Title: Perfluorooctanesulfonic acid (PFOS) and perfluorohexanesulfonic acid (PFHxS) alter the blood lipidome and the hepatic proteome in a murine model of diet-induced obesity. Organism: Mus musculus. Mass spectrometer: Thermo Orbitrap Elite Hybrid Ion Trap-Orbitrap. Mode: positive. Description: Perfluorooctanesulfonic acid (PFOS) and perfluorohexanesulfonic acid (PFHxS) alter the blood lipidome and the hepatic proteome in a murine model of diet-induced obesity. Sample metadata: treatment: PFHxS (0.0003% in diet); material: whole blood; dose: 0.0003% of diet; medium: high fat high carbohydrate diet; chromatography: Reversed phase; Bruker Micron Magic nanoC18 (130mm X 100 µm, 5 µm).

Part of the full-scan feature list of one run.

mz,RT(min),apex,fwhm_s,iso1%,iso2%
397.184,0.23,1.1e4,35,-,-
355.172,0.23,7.8e3,18,-,-
379.173,0.45,1.2e4,26,-,-
477.036,0.45,1.1e4,13,-,-
393.188,0.45,1.0e4,22,-,-
363.250,0.45,9.0e3,13,-,-
363.141,0.45,8.4e3,17,-,-
441.209,0.45,7.8e3,13,-,-
401.215,0.45,7.8e3,22,-,-
361.162,0.45,6.8e3,13,-,-
399.290,0.45,6.7e3,13,-,-
437.214,0.45,6.7e3,17,-,-
483.257,0.45,6.4e3,13,-,-
472.097,0.45,6.4e3,13,-,-
502.291,0.45,6.3e3,13,-,-
425.215,0.52,1.1e4,22,-,-
395.204,0.52,1.0e4,17,-,-
442.301,0.52,9.0e3,17,-,-
366.108,2.65,5.6e3,27,-,-
390.961,2.65,3.5e3,20,-,-
404.977,2.65,3.2e3,18,-,-
363.177,2.65,3.1e3,18,-,-
361.139,2.65,2.9e3,18,-,-
470.902,2.65,2.7e3,20,-,-
389.178,2.72,9.9e3,22,-,-
485.359,2.72,8.7e3,18,-,-
456.886,2.72,5.0e3,20,-,-
372.973,2.72,3.8e3,18,-,-
560.931,2.72,3.3e3,19,-,-
424.306,2.72,2.9e3,18,-,-
382.904,2.72,2.8e3,23,-,-
367.173,2.72,2.6e3,20,-,-
463.005,2.72,1.9e3,19,-,-
407.189,2.72,1.7e3,16,-,-
502.837,2.72,1.5e3,16,-,-
404.969,2.72,1.5e3,19,-,-
608.846,2.72,1.5e3,19,-,-
442.871,2.80,7.2e3,24,31,-
520.848,2.80,6.7e3,23,30,33
358.969,2.80,5.8e3,14,-,-
368.888,2.80,4.8e3,20,22,-
364.926,2.80,4.7e3,14,-,-
386.930,2.80,4.5e3,11,-,-
534.863,2.80,4.2e3,20,-,-
546.915,2.80,4.1e3,20,29,-
638.908,2.80,3.9e3,20,33,-
580.814,2.80,3.6e3,19,-,-
352.872,2.80,3.6e3,14,-,-
370.957,2.80,3.1e3,16,-,-
594.830,2.80,3.1e3,14,-,-
624.892,2.80,3.1e3,19,-,-
376.945,2.80,2.8e3,19,-,-
454.923,2.80,2.8e3,16,-,-
362.930,2.80,2.6e3,14,-,-
656.918,2.80,2.4e3,14,-,-
652.923,2.80,2.3e3,21,-,-
620.897,2.80,2.2e3,16,-,-
670.933,2.80,2.1e3,11,-,-
357.008,2.80,2.0e3,17,-,-
363.162,2.80,2.0e3,19,-,-
380.940,2.80,2.0e3,14,-,-
578.827,2.80,1.8e3,16,-,-
488.822,2.80,1.7e3,19,-,-
684.859,2.80,1.4e3,20,-,-
358.989,2.80,1.3e3,25,-,-
550.909,2.80,1.2e3,17,-,-
536.860,2.80,1.1e3,22,-,-
486.835,2.80,1.1e3,16,-,-
514.889,2.80,1.0e3,17,-,-
376.974,2.87,1.1e4,20,-,-
357.072,2.87,8.4e3,14,-,-
428.855,2.87,7.1e3,24,29,18
425.287,2.87,6.4e3,29,24,-
376.899,2.87,4.5e3,16,-,-
532.900,2.87,3.9e3,23,-,-
382.991,2.87,3.3e3,19,-,-
358.888,2.87,3.1e3,16,-,-
642.903,2.87,3.1e3,17,-,-
357.203,2.87,2.0e3,21,-,-
628.887,2.87,2.0e3,19,-,-
440.908,2.87,1.9e3,11,-,-
426.955,2.87,1.6e3,13,-,-
385.235,2.87,1.6e3,17,-,-
670.844,2.87,1.0e3,17,-,-
414.840,2.91,6.7e3,29,31,25
506.832,2.91,6.6e3,28,32,21
504.869,2.91,4.1e3,27,38,-
518.884,2.91,3.8e3,22,-,-
552.783,2.91,3.5e3,32,-,-
566.799,2.91,3.5e3,22,48,33
516.837,2.91,2.9e3,16,-,-
470.098,2.91,2.8e3,32,-,-
352.909,2.91,2.8e3,15,-,-
366.962,2.91,2.7e3,11,-,-
469.329,2.91,2.7e3,26,-,-
391.016,2.91,2.6e3,22,-,-
421.329,2.91,2.4e3,16,-,-
442.300,2.91,2.3e3,24,-,-
522.879,2.91,2.1e3,17,-,-
706.864,2.91,1.9e3,13,-,-
444.902,2.91,1.9e3,15,-,-
426.891,2.91,1.8e3,20,-,-
350.987,2.91,1.7e3,26,-,-
678.833,2.91,1.7e3,19,45,-
600.856,2.91,1.6e3,15,36,-
594.842,2.91,1.6e3,10,-,-
692.849,2.91,1.6e3,17,-,-
674.839,2.91,1.5e3,22,-,-
394.904,2.91,1.5e3,17,-,-
481.154,2.91,1.5e3,21,-,-
536.895,2.91,1.5e3,14,-,-
368.901,2.91,1.5e3,13,-,-
392.024,2.91,1.5e3,11,-,-
766.832,2.91,1.3e3,13,-,-
582.812,2.91,1.3e3,15,-,-
702.870,2.91,1.3e3,20,-,-
414.852,2.91,1.2e3,15,-,-
626.778,2.91,1.2e3,13,-,-
544.117,2.91,1.2e3,27,-,-
564.812,2.91,1.1e3,13,-,-
568.808,2.91,1.1e3,17,-,-
640.793,2.91,1.0e3,10,-,-
410.843,2.91,1.0e3,8,-,-
474.806,2.91,9.9e2,21,-,-
488.834,2.91,9.7e2,10,-,-
626.765,2.91,9.7e2,16,-,-
554.792,2.91,9.5e2,18,-,-
398.837,2.91,9.2e2,10,-,-
500.874,2.91,8.6e2,16,-,-
520.881,2.91,7.2e2,8,-,-
400.935,2.96,3.4e3,26,-,-
396.891,2.96,2.9e3,21,-,-
456.858,2.96,2.2e3,16,-,-
596.861,2.96,1.8e3,21,-,-
488.988,2.96,1.6e3,22,-,-
688.854,2.96,1.6e3,15,-,-
566.811,2.96,1.6e3,13,-,-
580.827,2.96,1.6e3,10,-,-
660.823,2.96,1.6e3,15,47,-
494.814,2.96,1.5e3,18,-,-
584.809,2.96,1.2e3,15,-,-
416.860,2.96,1.1e3,10,-,-
356.881,2.96,1.1e3,21,-,-
506.932,2.96,1.1e3,10,-,-
356.893,2.96,1.1e3,10,-,-
658.792,2.96,8.9e2,18,-,-
414.902,2.98,3.3e3,16,-,-
512.949,2.98,2.5e3,17,-,-
578.851,2.98,1.9e3,24,41,-
354.885,2.98,1.9e3,13,-,-
614.872,2.98,1.5e3,19,-,-
738.800,2.98,1.5e3,18,-,-
430.913,2.98,1.5e3,13,-,-
536.910,2.98,1.4e3,15,-,-
406.953,2.98,1.3e3,15,-,-
552.796,2.98,1.2e3,12,-,-
472.843,2.98,1.1e3,18,-,-
350.864,2.98,1.1e3,14,-,-
492.829,2.98,1.0e3,18,-,-
534.848,2.98,1.0e3,18,-,-
536.781,2.98,9.6e2,11,-,-
612.763,2.98,8.6e2,15,-,-
414.270,3.01,6.5e3,6,-,-
456.870,3.01,4.1e3,19,-,-
508.864,3.01,3.9e3,20,32,20
615.139,3.01,3.8e3,33,54,33
543.117,3.01,3.7e3,40,-,-
686.199,3.01,3.0e3,29,-,-
527.068,3.01,2.9e3,33,40,35
582.846,3.01,2.4e3,20,-,-
586.841,3.01,2.3e3,21,42,-
564.835,3.01,2.1e3,18,33,-
550.820,3.01,1.9e3,21,44,-
553.783,3.01,1.4e3,21,-,-
470.886,3.01,1.3e3,10,-,-
458.803,3.01,1.2e3,17,-,-
486.859,3.01,9.6e2,26,-,-
522.114,3.01,9.0e2,20,-,-
446.865,3.01,8.7e2,14,-,-
431.886,3.01,8.5e2,11,-,-
488.808,3.01,8.5e2,13,-,-
496.920,3.01,8.3e2,10,-,-
706.775,3.01,7.6e2,15,-,-
684.203,3.03,6.8e3,29,-,-
490.853,3.03,6.1e3,21,29,20
542.120,3.03,6.0e3,36,-,-
492.817,3.03,5.8e3,32,35,21
568.830,3.03,3.7e3,23,35,29
601.087,3.03,2.1e3,27,42,-
664.818,3.03,1.7e3,20,56,32
512.860,3.03,1.4e3,20,-,-
372.883,3.03,1.4e3,24,-,-
554.780,3.03,1.2e3,16,-,-
540.159,3.03,1.2e3,18,-,-
724.785,3.03,1.2e3,18,-,-
752.816,3.03,1.2e3,18,-,-
596.132,3.03,1.2e3,18,-,-
642.813,3.03,1.1e3,23,-,-
644.776,3.03,1.1e3,20,-,-
656.828,3.03,1.0e3,13,-,-
